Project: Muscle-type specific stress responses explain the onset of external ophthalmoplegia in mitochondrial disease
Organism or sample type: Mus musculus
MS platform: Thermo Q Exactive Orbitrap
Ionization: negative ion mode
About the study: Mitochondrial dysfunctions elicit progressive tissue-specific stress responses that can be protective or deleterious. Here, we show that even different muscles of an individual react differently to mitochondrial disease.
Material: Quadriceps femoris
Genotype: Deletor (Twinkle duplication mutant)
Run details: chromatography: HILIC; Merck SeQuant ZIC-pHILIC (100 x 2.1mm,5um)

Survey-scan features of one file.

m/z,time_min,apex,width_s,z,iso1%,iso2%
79.957,9.95,7.0e6,10,-,-,-
59.014,9.95,3.0e6,12,-,-,-
545.037,9.95,9.2e5,8,-,-,-
130.051,9.95,6.8e5,9,-,-,-
538.009,9.95,5.9e5,8,-,-,-
256.236,9.95,4.8e5,26,-,-,-
60.955,9.95,4.3e5,35,-,-,-
129.056,9.95,3.4e5,13,-,-,-
83.495,9.97,6.5e6,9,-,-,-
60.988,9.97,1.7e6,7,-,-,-
812.591,9.97,4.7e5,7,-,-,-
55.452,9.97,4.3e5,7,-,-,-
471.070,9.97,3.9e5,5,-,-,-
126.012,9.99,6.4e6,14,-,-,-
123.970,9.99,3.6e6,12,-,-,-
346.056,9.99,1.2e6,10,-,-,-
111.948,9.99,7.8e5,20,-,-,-
81.953,9.99,5.8e5,10,-,-,-
683.667,9.99,5.4e5,21,-,-,-
135.066,9.99,4.0e5,19,-,-,-
505.106,10.01,8.2e6,13,1,14,17
124.012,10.01,5.1e6,19,-,-,-
630.124,10.01,4.9e6,9,1,16,15
304.071,10.01,4.5e6,24,-,-,-
755.141,10.01,2.5e6,7,1,24,29
543.062,10.01,1.2e6,12,-,-,-
250.020,10.01,8.0e5,20,-,-,-
668.080,10.01,6.2e5,9,-,-,-
376.033,10.01,4.2e5,13,-,-,-
84.493,10.01,3.1e5,12,-,-,-
125.005,10.03,3.8e6,17,-,-,-
93.973,10.03,3.6e6,16,-,-,-
761.195,10.03,2.0e6,9,1,19,24
124.015,10.03,1.1e6,14,-,-,-
549.116,10.03,9.1e5,10,-,-,-
799.150,10.03,4.6e5,9,-,-,-
306.067,10.03,3.2e5,14,-,-,-
636.178,10.05,5.3e6,10,1,28,19
124.003,10.05,5.2e6,15,-,-,-
61.006,10.05,5.1e6,6,-,-,-
123.972,10.05,3.2e6,14,-,-,-
123.000,10.05,1.1e6,19,-,-,-
165.019,10.05,1.0e6,13,-,-,-
674.135,10.05,4.7e5,14,-,-,-
767.250,10.07,1.8e6,9,-,-,-
252.021,10.07,3.3e5,13,-,-,-
143.108,10.07,3.2e5,27,-,-,-
56.798,10.07,2.9e5,9,-,-,-
386.147,10.09,7.9e6,10,1,16,-
255.077,10.09,5.4e6,10,-,-,-
126.012,10.09,5.2e6,10,-,-,-
380.092,10.09,2.5e6,10,-,-,-
773.304,10.09,1.4e6,8,-,-,-
648.288,10.09,1.2e6,7,-,-,-
523.271,10.09,5.1e5,6,-,-,-
261.132,10.11,5.5e6,9,1,9,-
392.201,10.11,2.2e6,9,-,-,-
642.233,10.11,1.3e6,8,-,-,-
131.059,10.11,1.1e6,9,-,-,-
779.360,10.11,9.4e5,6,-,-,-
517.216,10.13,1.5e6,9,-,-,-
680.190,10.13,6.6e5,9,-,-,-
768.252,10.13,5.8e5,6,-,-,-
89.038,10.13,4.5e5,10,-,-,-
299.088,10.15,1.7e6,10,-,-,-
256.080,10.15,5.9e5,8,-,-,-
112.052,10.17,5.9e6,9,1,7,-
293.033,10.17,5.0e6,14,-,-,-
59.014,10.17,2.6e6,5,-,-,-
310.126,10.17,2.3e6,12,-,-,-
121.041,10.17,7.3e5,28,-,-,-
202.990,10.17,4.4e5,8,-,-,-
168.018,10.19,2.9e6,10,-,-,-
127.051,10.19,2.1e6,5,-,-,-
230.019,10.19,1.4e6,10,-,-,-
270.077,10.19,1.1e6,6,-,-,-
276.131,10.19,7.3e5,5,-,-,-
91.023,10.19,4.3e5,59,-,-,-
143.035,10.19,4.3e5,15,-,-,-
300.040,10.20,6.8e5,8,-,-,-
431.092,10.22,6.5e6,8,1,12,8
152.535,10.22,3.6e6,7,2,13,-
139.976,10.22,2.3e6,6,-,-,-
308.033,10.22,2.2e6,7,-,-,-
179.056,10.22,1.5e6,29,-,-,-
71.014,10.22,1.3e6,17,-,-,-
469.047,10.22,1.0e6,7,-,-,-
113.025,10.22,8.1e5,8,-,-,-
282.974,10.22,3.5e5,7,-,-,-
131.046,10.24,4.3e6,3,-,-,-
325.126,10.24,1.6e6,9,-,-,-
108.013,10.24,1.4e6,9,-,-,-
314.087,10.24,1.2e6,7,-,-,-
101.025,10.24,1.1e6,16,-,-,-
329.087,10.24,1.1e6,6,-,-,-
174.017,10.24,9.8e5,14,-,-,-
146.059,10.24,7.0e5,9,-,-,-
272.089,10.24,6.1e5,7,-,-,-
114.056,10.24,4.0e5,29,-,-,-
135.066,10.24,3.5e5,38,-,-,-
